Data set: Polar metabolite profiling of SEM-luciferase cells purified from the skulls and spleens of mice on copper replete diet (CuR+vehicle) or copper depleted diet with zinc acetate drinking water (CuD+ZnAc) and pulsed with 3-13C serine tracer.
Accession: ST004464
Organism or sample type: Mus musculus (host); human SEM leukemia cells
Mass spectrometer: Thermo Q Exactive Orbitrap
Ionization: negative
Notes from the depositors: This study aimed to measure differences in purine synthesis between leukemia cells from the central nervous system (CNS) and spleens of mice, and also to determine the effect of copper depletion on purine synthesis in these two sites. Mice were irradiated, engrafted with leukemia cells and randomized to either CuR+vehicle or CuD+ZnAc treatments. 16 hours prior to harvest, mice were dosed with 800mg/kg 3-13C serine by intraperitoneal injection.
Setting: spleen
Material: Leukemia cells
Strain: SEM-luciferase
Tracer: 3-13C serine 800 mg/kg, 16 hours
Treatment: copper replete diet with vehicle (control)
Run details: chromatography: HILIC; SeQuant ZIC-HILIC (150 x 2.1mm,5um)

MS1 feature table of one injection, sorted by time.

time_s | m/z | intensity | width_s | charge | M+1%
127 | 165.041 | 1.4e6 | 12 | - | -
127 | 237.125 | 6.7e5 | 64 | - | -
127 | 438.993 | 6.3e5 | 26 | - | -
127 | 170.986 | 5.8e5 | 7 | - | -
127 | 214.018 | 5.6e5 | 8 | - | -
127 | 321.002 | 5.4e5 | 17 | - | -
127 | 167.039 | 5.4e5 | 9 | - | -
127 | 443.039 | 5.4e5 | 9 | - | -
127 | 561.972 | 4.1e5 | 12 | - | -
127 | 257.176 | 3.6e5 | 15 | - | -
127 | 297.172 | 3.3e5 | 13 | - | -
127 | 85.030 | 2.9e5 | 37 | - | -
127 | 173.010 | 2.7e5 | 9 | - | -
127 | 459.328 | 2.2e5 | 8 | - | -
129 | 197.997 | 1.3e6 | 8 | - | -
129 | 295.899 | 1.3e6 | 8 | - | -
129 | 318.987 | 5.9e5 | 9 | - | -
129 | 297.896 | 5.5e5 | 6 | - | -
129 | 187.134 | 5.5e5 | 14 | - | -
129 | 145.087 | 4.9e5 | 13 | - | -
129 | 188.940 | 4.0e5 | 38 | - | -
129 | 228.932 | 3.2e5 | 33 | - | -
129 | 243.125 | 3.1e5 | 10 | - | -
129 | 255.125 | 2.5e5 | 10 | - | -
129 | 257.140 | 2.4e5 | 10 | - | -
129 | 185.987 | 2.3e5 | 7 | - | -
129 | 126.905 | 1.9e5 | 7 | - | -
130 | 209.010 | 4.5e5 | 14 | - | -
130 | 199.994 | 4.0e5 | 7 | - | -
130 | 217.043 | 3.8e5 | 10 | - | -
130 | 184.017 | 3.4e5 | 6 | - | -
130 | 229.145 | 3.4e5 | 12 | - | -
130 | 258.172 | 3.1e5 | 15 | - | -
130 | 127.077 | 2.9e5 | 17 | - | -
130 | 96.009 | 2.9e5 | 21 | - | -
130 | 323.170 | 2.3e5 | 13 | - | -
130 | 241.109 | 2.2e5 | 10 | - | -
131 | 171.103 | 2.3e6 | 12 | - | -
131 | 214.145 | 1.1e6 | 7 | - | -
131 | 163.077 | 8.3e5 | 22 | - | -
131 | 183.103 | 6.5e5 | 9 | - | -
131 | 199.098 | 4.4e5 | 15 | - | -
131 | 153.093 | 3.8e5 | 9 | - | -
131 | 167.018 | 3.8e5 | 31 | - | -
131 | 150.020 | 3.5e5 | 13 | - | -
131 | 154.088 | 3.2e5 | 17 | - | -
131 | 141.092 | 3.2e5 | 23 | - | -
131 | 302.991 | 3.1e5 | 8 | - | -
131 | 175.098 | 1.9e5 | 10 | - | -
132 | 173.119 | 8.6e5 | 20 | - | -
132 | 157.087 | 8.5e5 | 20 | - | -
132 | 200.003 | 5.5e5 | 9 | - | -
132 | 243.161 | 4.9e5 | 17 | - | -
132 | 169.087 | 4.8e5 | 16 | - | -
132 | 421.018 | 4.4e5 | 8 | - | -
132 | 94.993 | 3.1e5 | 30 | - | -
132 | 212.166 | 1.9e5 | 6 | - | -
133 | 121.052 | 2.9e6 | 6 | - | -
133 | 131.037 | 2.6e6 | 6 | - | -
133 | 118.041 | 1.9e6 | 6 | - | -
133 | 109.041 | 1.7e6 | 6 | - | -
133 | 173.083 | 1.5e6 | 6 | - | -
133 | 120.057 | 1.1e6 | 8 | - | -
133 | 207.013 | 9.5e5 | 62 | - | -
133 | 241.085 | 9.1e5 | 8 | - | -
133 | 185.083 | 7.7e5 | 14 | - | -
133 | 209.003 | 7.3e5 | 7 | - | -
133 | 121.041 | 5.4e5 | 18 | - | -
133 | 215.093 | 5.1e5 | 12 | - | -
133 | 213.078 | 4.2e5 | 24 | - | -
133 | 111.020 | 4.1e5 | 13 | - | -
133 | 124.052 | 3.5e5 | 30 | - | -
133 | 385.035 | 3.0e5 | 7 | - | -
133 | 139.976 | 2.1e5 | 6 | - | -
134 | 236.003 | 2.0e6 | 13 | 1 | 15
136 | 135.057 | 2.4e6 | 13 | - | -
136 | 277.030 | 1.8e6 | 13 | 1 | 12
136 | 153.023 | 9.0e5 | 13 | - | -
136 | 125.988 | 5.6e5 | 14 | - | -
136 | 165.067 | 3.3e5 | 10 | - | -
137 | 192.013 | 2.6e6 | 15 | - | -
137 | 126.996 | 2.6e6 | 10 | - | -
137 | 503.983 | 2.4e6 | 13 | 1 | 27
137 | 197.013 | 1.9e6 | 12 | 1 | 13
137 | 128.993 | 9.5e5 | 10 | - | -
137 | 423.967 | 6.2e5 | 10 | - | -
137 | 197.083 | 3.4e5 | 23 | - | -
137 | 182.038 | 2.8e5 | 15 | - | -
137 | 173.010 | 2.3e5 | 5 | - | -
138 | 279.993 | 9.6e5 | 15 | - | -
138 | 176.036 | 4.8e5 | 10 | - | -
138 | 429.024 | 4.5e5 | 16 | - | -
138 | 133.017 | 3.9e5 | 13 | - | -
138 | 704.001 | 3.6e5 | 10 | - | -
138 | 193.992 | 3.0e5 | 20 | - | -
138 | 425.964 | 2.2e5 | 6 | - | -
139 | 172.958 | 1.3e6 | 8 | - | -
139 | 137.061 | 4.8e5 | 8 | - | -
139 | 191.020 | 3.3e5 | 15 | - | -
139 | 370.974 | 2.9e5 | 8 | - | -
139 | 155.072 | 2.8e5 | 24 | - | -
139 | 194.006 | 2.1e5 | 16 | - | -
139 | 127.985 | 1.9e5 | 8 | - | -
140 | 166.015 | 3.5e5 | 35 | - | -
140 | 283.192 | 2.9e5 | 5 | - | -
140 | 389.988 | 2.6e5 | 12 | - | -
140 | 739.516 | 2.0e5 | 9 | - | -
140 | 129.039 | 1.9e5 | 9 | - | -
141 | 112.986 | 4.6e5 | 12 | - | -
141 | 179.072 | 3.0e5 | 16 | - | -
142 | 381.982 | 2.0e6 | 12 | 1 | 17
142 | 137.025 | 6.1e5 | 47 | - | -
142 | 165.989 | 3.4e5 | 20 | - | -
142 | 887.564 | 3.2e5 | 5 | - | -
142 | 778.580 | 3.0e5 | 13 | - | -
142 | 307.961 | 2.7e5 | 16 | - | -
144 | 101.061 | 1.1e6 | 21 | - | -
144 | 182.987 | 6.2e5 | 18 | - | -
144 | 149.993 | 3.5e5 | 20 | - | -
144 | 408.006 | 3.4e5 | 10 | - | -
144 | 469.957 | 3.0e5 | 20 | - | -
144 | 791.548 | 2.9e5 | 9 | - | -
144 | 227.017 | 2.5e5 | 14 | - | -
144 | 325.167 | 2.2e5 | 10 | - | -
144 | 179.017 | 2.2e5 | 17 | - | -
145 | 179.003 | 5.2e5 | 16 | - | -
145 | 159.103 | 4.8e5 | 13 | - | -
145 | 196.007 | 3.7e5 | 24 | - | -
145 | 764.569 | 3.1e5 | 24 | - | -
145 | 290.991 | 2.5e5 | 16 | - | -
145 | 152.985 | 2.4e5 | 20 | - | -
145 | 147.017 | 2.4e5 | 17 | - | -
145 | 195.012 | 2.0e5 | 17 | - | -
145 | 146.025 | 1.9e5 | 8 | - | -
145 | 164.982 | 1.7e5 | 6 | - | -
146 | 847.007 | 1.2e6 | 10 | - | -
146 | 151.040 | 5.7e5 | 14 | - | -
146 | 415.009 | 5.7e5 | 20 | - | -
146 | 209.003 | 4.6e5 | 8 | - | -
146 | 101.036 | 4.1e5 | 32 | - | -
146 | 181.000 | 4.0e5 | 13 | - | -
146 | 316.012 | 3.3e5 | 16 | - | -
146 | 363.013 | 3.2e5 | 8 | - | -
146 | 93.035 | 3.1e5 | 13 | - | -
146 | 346.982 | 3.1e5 | 13 | - | -
146 | 426.955 | 2.7e5 | 7 | - | -
146 | 185.987 | 2.7e5 | 18 | - | -
146 | 872.604 | 2.2e5 | 14 | - | -
146 | 427.000 | 2.0e5 | 10 | - | -
146 | 270.216 | 1.7e5 | 8 | - | -
147 | 407.003 | 1.1e6 | 22 | - | -
147 | 507.983 | 3.3e5 | 15 | - | -
147 | 310.175 | 3.3e5 | 9 | - | -
147 | 127.004 | 3.3e5 | 9 | - | -
147 | 144.976 | 2.6e5 | 14 | - | -
147 | 105.751 | 1.9e5 | 6 | - | -
148 | 138.986 | 2.6e6 | 8 | - | -
148 | 348.979 | 5.8e5 | 14 | - | -
148 | 71.890 | 5.7e5 | 16 | - | -
148 | 310.004 | 3.4e5 | 13 | - | -
148 | 253.145 | 2.2e5 | 9 | - | -
149 | 126.012 | 2.9e6 | 13 | - | -
149 | 468.954 | 1.4e6 | 23 | - | -
149 | 323.170 | 3.1e5 | 9 | - | -
149 | 458.971 | 3.1e5 | 7 | - | -
149 | 253.218 | 2.6e5 | 18 | - | -
149 | 167.018 | 2.4e5 | 6 | - | -
151 | 261.938 | 2.7e6 | 14 | 1 | 11
151 | 413.943 | 1.3e6 | 21 | - | -
151 | 232.925 | 3.6e5 | 7 | - | -
151 | 126.905 | 3.2e5 | 8 | - | -
151 | 341.207 | 3.1e5 | 18 | - | -
151 | 171.995 | 2.8e5 | 10 | - | -
151 | 213.982 | 2.5e5 | 14 | - | -
151 | 228.023 | 2.5e5 | 15 | - | -
151 | 178.051 | 2.0e5 | 8 | - | -
152 | 151.006 | 8.9e5 | 38 | - | -
152 | 128.009 | 7.3e5 | 15 | - | -
152 | 149.000 | 5.5e5 | 22 | - | -
152 | 229.145 | 2.8e5 | 21 | - | -
152 | 738.512 | 2.4e5 | 7 | - | -
152 | 295.139 | 2.1e5 | 10 | - | -
153 | 113.025 | 5.3e5 | 13 | - | -
153 | 262.975 | 4.0e5 | 24 | - | -
153 | 199.135 | 2.3e5 | 9 | - | -
153 | 828.581 | 2.1e5 | 13 | - | -
154 | 91.022 | 1.3e6 | 14 | - | -
154 | 384.964 | 3.1e5 | 7 | - | -
154 | 354.963 | 2.7e5 | 7 | - | -
154 | 215.129 | 2.3e5 | 7 | - | -
155 | 397.948 | 1.9e6 | 23 | - | -
155 | 151.998 | 6.4e5 | 38 | - | -
155 | 186.114 | 5.8e5 | 24 | - | -
155 | 194.007 | 4.8e5 | 20 | - | -
155 | 258.008 | 4.3e5 | 12 | - | -
155 | 212.012 | 3.9e5 | 10 | - | -
155 | 183.984 | 2.6e5 | 14 | - | -
155 | 90.023 | 1.8e5 | 9 | - | -
156 | 78.011 | 3.2e5 | 24 | - | -
157 | 166.985 | 2.0e6 | 40 | - | -
157 | 111.994 | 8.4e5 | 7 | - | -
157 | 150.998 | 4.8e5 | 24 | - | -
157 | 482.757 | 2.6e5 | 5 | - | -
157 | 71.014 | 1.9e5 | 7 | - | -
159 | 533.993 | 5.7e5 | 15 | - | -
159 | 447.005 | 5.6e5 | 24 | - | -
159 | 462.902 | 4.2e5 | 9 | - | -
159 | 185.119 | 3.2e5 | 8 | - | -
159 | 170.119 | 2.8e5 | 13 | - | -
160 | 179.992 | 1.6e6 | 43 | - | -
160 | 135.030 | 1.5e6 | 69 | - | -
160 | 461.909 | 1.1e6 | 16 | - | -
160 | 165.997 | 1.0e6 | 33 | - | -
160 | 284.957 | 3.2e5 | 24 | - | -
161 | 96.999 | 1.1e6 | 32 | - | -
161 | 442.933 | 9.1e5 | 14 | - | -
161 | 322.981 | 6.8e5 | 14 | - | -
161 | 135.003 | 6.7e5 | 37 | - | -
161 | 179.976 | 6.5e5 | 24 | - | -
161 | 130.017 | 6.2e5 | 28 | - | -
161 | 133.017 | 5.3e5 | 21 | - | -
161 | 174.998 | 4.8e5 | 22 | - | -
161 | 135.971 | 3.4e5 | 8 | - | -
162 | 177.997 | 9.4e5 | 8 | - | -
162 | 392.987 | 9.1e5 | 21 | - | -
162 | 148.024 | 8.9e5 | 39 | - | -
162 | 96.977 | 5.8e5 | 10 | - | -
162 | 173.018 | 5.2e5 | 31 | - | -
162 | 84.009 | 3.2e5 | 40 | - | -
162 | 322.908 | 2.9e5 | 32 | - | -
163 | 179.001 | 1.6e6 | 33 | - | -
163 | 178.984 | 1.5e6 | 39 | - | -
163 | 179.989 | 1.3e6 | 38 | - | -
163 | 107.037 | 9.3e5 | 7 | - | -
163 | 209.003 | 7.5e5 | 9 | - | -
164 | 414.920 | 1.4e6 | 13 | - | -
164 | 180.996 | 9.5e5 | 36 | - | -
164 | 137.036 | 6.9e5 | 13 | - | -
164 | 219.969 | 5.0e5 | 22 | - | -
164 | 194.007 | 4.1e5 | 10 | - | -
165 | 120.009 | 1.9e6 | 45 | - | -
165 | 367.972 | 1.3e6 | 22 | - | -
165 | 876.869 | 6.6e5 | 10 | - | -
165 | 129.056 | 6.5e5 | 18 | - | -
165 | 178.928 | 5.1e5 | 29 | - | -
167 | 95.014 | 2.0e6 | 9 | - | -
167 | 490.883 | 1.7e6 | 16 | - | -
167 | 168.967 | 1.5e6 | 30 | - | -
167 | 172.958 | 1.1e6 | 10 | - | -
167 | 138.002 | 8.8e5 | 10 | - | -
167 | 183.067 | 8.2e5 | 12 | - | -
167 | 488.913 | 7.4e5 | 6 | - | -
167 | 202.952 | 5.6e5 | 7 | - | -
168 | 140.982 | 2.5e6 | 7 | - | -
168 | 404.931 | 6.9e5 | 9 | - | -
168 | 118.030 | 5.5e5 | 20 | - | -
168 | 347.035 | 5.1e5 | 6 | - | -
169 | 854.888 | 3.1e6 | 14 | - | -
169 | 448.920 | 3.1e6 | 14 | - | -
169 | 216.934 | 1.2e6 | 18 | - | -
169 | 121.983 | 8.2e5 | 32 | - | -
169 | 125.978 | 8.2e5 | 12 | - | -
169 | 263.955 | 5.0e5 | 8 | - | -
170 | 108.995 | 1.8e6 | 15 | - | -
170 | 143.959 | 1.2e6 | 17 | - | -
171 | 340.954 | 3.1e6 | 20 | - | -
171 | 260.923 | 3.1e6 | 20 | - | -
171 | 95.014 | 3.0e6 | 32 | - | -
171 | 144.959 | 2.7e6 | 21 | - | -
171 | 155.963 | 1.7e6 | 11 | - | -
171 | 856.886 | 1.5e6 | 10 | - | -
171 | 172.954 | 1.2e6 | 15 | - | -
171 | 230.963 | 1.1e6 | 8 | - | -
171 | 81.988 | 5.4e5 | 14 | - | -
172 | 430.928 | 2.3e6 | 15 | - | -
172 | 139.964 | 1.6e6 | 20 | - | -
174 | 169.989 | 1.8e6 | 9 | - | -
174 | 372.958 | 1.1e6 | 5 | - | -
174 | 107.014 | 7.6e5 | 13 | - | -
174 | 127.964 | 6.7e5 | 13 | - | -
175 | 123.999 | 3.2e6 | 8 | - | -
175 | 185.961 | 2.1e6 | 21 | - | -
175 | 125.012 | 2.1e6 | 13 | - | -
175 | 278.984 | 1.8e6 | 10 | - | -
175 | 844.897 | 1.8e6 | 8 | - | -
175 | 187.949 | 1.6e6 | 20 | - | -
175 | 116.964 | 1.5e6 | 17 | - | -
175 | 125.998 | 1.1e6 | 10 | - | -
176 | 290.980 | 2.5e6 | 16 | - | -
176 | 143.967 | 1.9e6 | 18 | - | -
176 | 171.962 | 1.4e6 | 16 | - | -
176 | 154.994 | 1.3e6 | 8 | - | -
176 | 184.979 | 1.2e6 | 17 | - | -
176 | 70.996 | 1.1e6 | 6 | - | -
176 | 187.961 | 1.0e6 | 14 | - | -
177 | 167.989 | 2.1e6 | 30 | - | -
177 | 190.970 | 2.0e6 | 13 | - | -
177 | 199.949 | 1.9e6 | 23 | - | -
177 | 320.974 | 1.6e6 | 8 | - | -
177 | 79.019 | 1.5e6 | 14 | - | -
178 | 156.966 | 2.7e6 | 24 | - | -
179 | 150.986 | 2.6e6 | 18 | - | -
179 | 232.986 | 2.4e6 | 6 | - | -
179 | 343.968 | 1.1e6 | 14 | - | -
182 | 384.944 | 2.0e6 | 20 | - | -
182 | 170.980 | 2.0e6 | 14 | - | -
182 | 219.983 | 1.9e6 | 8 | - | -
182 | 80.981 | 1.4e6 | 21 | - | -
183 | 174.015 | 1.9e6 | 11 | - | -
184 | 178.988 | 2.1e6 | 28 | - | -
185 | 212.965 | 2.3e6 | 10 | - | -
186 | 156.001 | 1.9e6 | 7 | - | -
187 | 84.975 | 3.2e6 | 69 | - | -
187 | 111.986 | 2.8e6 | 41 | - | -
188 | 170.992 | 2.4e6 | 18 | - | -
188 | 220.974 | 2.1e6 | 22 | - | -
190 | 184.023 | 3.1e6 | 13 | - | -
190 | 141.985 | 2.8e6 | 11 | - | -
190 | 153.989 | 2.6e6 | 28 | - | -
190 | 105.022 | 2.5e6 | 41 | - | -
190 | 201.997 | 2.5e6 | 18 | - | -
190 | 192.979 | 2.5e6 | 18 | - | -
190 | 87.995 | 2.3e6 | 11 | - | -
190 | 83.991 | 1.8e6 | 22 | - | -
190 | 173.026 | 1.7e6 | 15 | - | -
191 | 147.015 | 2.6e6 | 18 | - | -
191 | 170.980 | 2.0e6 | 7 | - | -
192 | 219.983 | 2.5e6 | 6 | - | -
192 | 176.018 | 2.0e6 | 14 | - | -
193 | 189.979 | 2.9e6 | 17 | - | -
194 | 395.016 | 2.1e6 | 10 | - | -
195 | 394.760 | 2.9e6 | 22 | - | -
196 | 286.973 | 2.6e6 | 17 | - | -
198 | 110.993 | 2.5e6 | 20 | - | -
198 | 305.979 | 2.0e6 | 9 | - | -
199 | 395.177 | 3.1e6 | 22 | - | -
200 | 215.988 | 2.4e6 | 9 | - | -
200 | 139.981 | 2.1e6 | 31 | - | -
201 | 178.988 | 2.5e6 | 15 | - | -
201 | 170.980 | 1.8e6 | 13 | - | -
203 | 98.991 | 2.5e6 | 25 | - | -
205 | 230.947 | 2.7e6 | 7 | - | -
205 | 257.934 | 2.5e6 | 11 | - | -
207 | 217.982 | 2.9e6 | 18 | - | -
208 | 241.975 | 3.1e6 | 53 | - | -
208 | 230.996 | 3.0e6 | 12 | - | -
209 | 247.978 | 3.1e6 | 22 | - | -
209 | 258.019 | 2.9e6 | 15 | - | -
209 | 395.183 | 2.5e6 | 10 | - | -
210 | 88.107 | 3.0e6 | 34 | - | -
210 | 140.990 | 2.9e6 | 59 | - | -
210 | 198.986 | 2.7e6 | 18 | - | -
211 | 154.994 | 3.1e6 | 36 | - | -
216 | 176.984 | 3.0e6 | 8 | - | -
216 | 95.014 | 2.1e6 | 13 | - | -
217 | 192.979 | 2.9e6 | 18 | - | -
218 | 228.008 | 3.0e6 | 89 | - | -
221 | 156.996 | 2.2e6 | 9 | - | -
222 | 189.980 | 2.9e6 | 30 | - | -
224 | 220.974 | 2.8e6 | 30 | - | -
225 | 201.997 | 2.4e6 | 17 | - | -
226 | 109.983 | 2.8e6 | 30 | - | -
226 | 153.990 | 2.8e6 | 44 | - | -
226 | 202.014 | 2.5e6 | 7 | - | -
229 | 394.917 | 3.2e6 | 13 | - | -
229 | 98.991 | 3.0e6 | 23 | - | -
229 | 138.968 | 2.4e6 | 10 | - | -
230 | 178.988 | 2.9e6 | 22 | - | -
237 | 192.979 | 3.2e6 | 21 | - | -
239 | 194.012 | 2.9e6 | 23 | - | -
239 | 170.992 | 2.8e6 | 14 | - | -
240 | 220.974 | 2.7e6 | 6 | - | -
240 | 178.988 | 2.4e6 | 13 | - | -
240 | 201.997 | 2.0e6 | 14 | - | -
244 | 261.990 | 2.7e6 | 10 | - | -
245 | 88.108 | 2.4e6 | 36 | - | -
245 | 78.906 | 2.3e6 | 91 | - | -
246 | 247.978 | 2.9e6 | 40 | - | -
247 | 217.982 | 2.8e6 | 7 | - | -
248 | 189.979 | 2.6e6 | 13 | - | -
249 | 141.985 | 2.2e6 | 20 | - | -
253 | 241.974 | 2.3e6 | 12 | - | -
254 | 230.995 | 3.0e6 | 24 | - | -
254 | 156.996 | 2.9e6 | 12 | - | -
255 | 218.990 | 3.1e6 | 33 | - | -
256 | 170.992 | 2.8e6 | 13 | - | -
257 | 173.026 | 2.0e6 | 10 | - | -
259 | 214.996 | 2.8e6 | 24 | - | -
259 | 84.975 | 2.7e6 | 18 | - | -
259 | 109.983 | 2.3e6 | 30 | - | -
259 | 189.980 | 2.2e6 | 21 | - | -
261 | 177.002 | 2.5e6 | 8 | - | -
263 | 259.964 | 2.6e6 | 18 | - | -
264 | 178.988 | 2.6e6 | 12 | - | -
264 | 192.979 | 2.1e6 | 24 | - | -
266 | 220.974 | 3.2e6 | 30 | - | -
266 | 174.015 | 2.0e6 | 6 | - | -
268 | 822.914 | 3.1e6 | 18 | - | -
268 | 111.986 | 1.9e6 | 13 | - | -
269 | 707.145 | 2.2e6 | 22 | - | -
